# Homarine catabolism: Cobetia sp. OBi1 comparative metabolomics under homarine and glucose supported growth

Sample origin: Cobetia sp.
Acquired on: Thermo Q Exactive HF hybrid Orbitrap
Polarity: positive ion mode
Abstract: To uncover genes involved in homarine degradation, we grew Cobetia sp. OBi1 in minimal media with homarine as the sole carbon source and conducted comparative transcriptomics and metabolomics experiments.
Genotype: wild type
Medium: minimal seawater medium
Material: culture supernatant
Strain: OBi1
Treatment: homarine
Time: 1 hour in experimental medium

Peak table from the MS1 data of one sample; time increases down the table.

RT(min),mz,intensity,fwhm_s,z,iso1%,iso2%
17.79,131.163,2.0e4,74,-,-,-
17.81,144.102,2.1e4,15,-,-,-
17.88,95.050,1.1e5,14,-,-,-
17.88,216.980,2.2e4,8,-,-,-
17.90,123.008,4.7e4,84,-,-,-
17.90,105.043,4.4e4,191,-,-,-
17.90,144.081,1.9e4,32,-,-,-
17.93,118.087,1.6e5,100,-,-,-
17.95,143.049,1.3e5,54,-,-,-
17.96,359.139,3.0e4,51,-,-,-
17.96,437.926,2.0e4,12,-,-,-
18.01,437.997,2.3e4,95,-,-,-
18.02,301.068,3.2e4,159,-,-,-
18.02,226.022,2.5e4,268,-,-,-
18.04,316.045,2.0e4,30,-,-,-
18.07,137.071,3.5e4,33,-,-,-
18.07,346.951,2.0e4,50,-,-,-
18.09,115.965,2.0e4,27,-,-,-
18.12,73.533,1.9e4,13,-,-,-
18.13,165.064,3.3e4,104,-,-,-
18.13,82.538,1.9e4,5,-,-,-
18.15,94.546,4.7e4,4,-,-,-
18.16,166.071,5.1e4,195,-,-,-
18.18,151.036,2.2e4,43,-,-,-
18.18,151.087,2.0e4,36,-,-,-
18.18,97.065,1.9e4,37,-,-,-
18.26,96.045,1.2e5,9,-,-,-
18.26,152.082,2.2e4,198,-,-,-
18.26,117.066,1.9e4,35,-,-,-
18.28,126.078,1.9e4,17,-,-,-
18.29,196.108,1.2e5,6,-,-,-
18.31,196.975,2.0e4,7,-,-,-
18.32,320.110,1.9e4,9,-,-,-
18.34,449.338,1.4e5,7,-,-,-
18.34,432.239,2.6e4,64,-,-,-
18.34,151.097,2.6e4,48,-,-,-
18.34,318.080,2.5e4,94,-,-,-
18.34,492.324,2.5e4,34,-,-,-
18.34,181.998,2.2e4,150,-,-,-
18.34,227.347,2.1e4,38,-,-,-
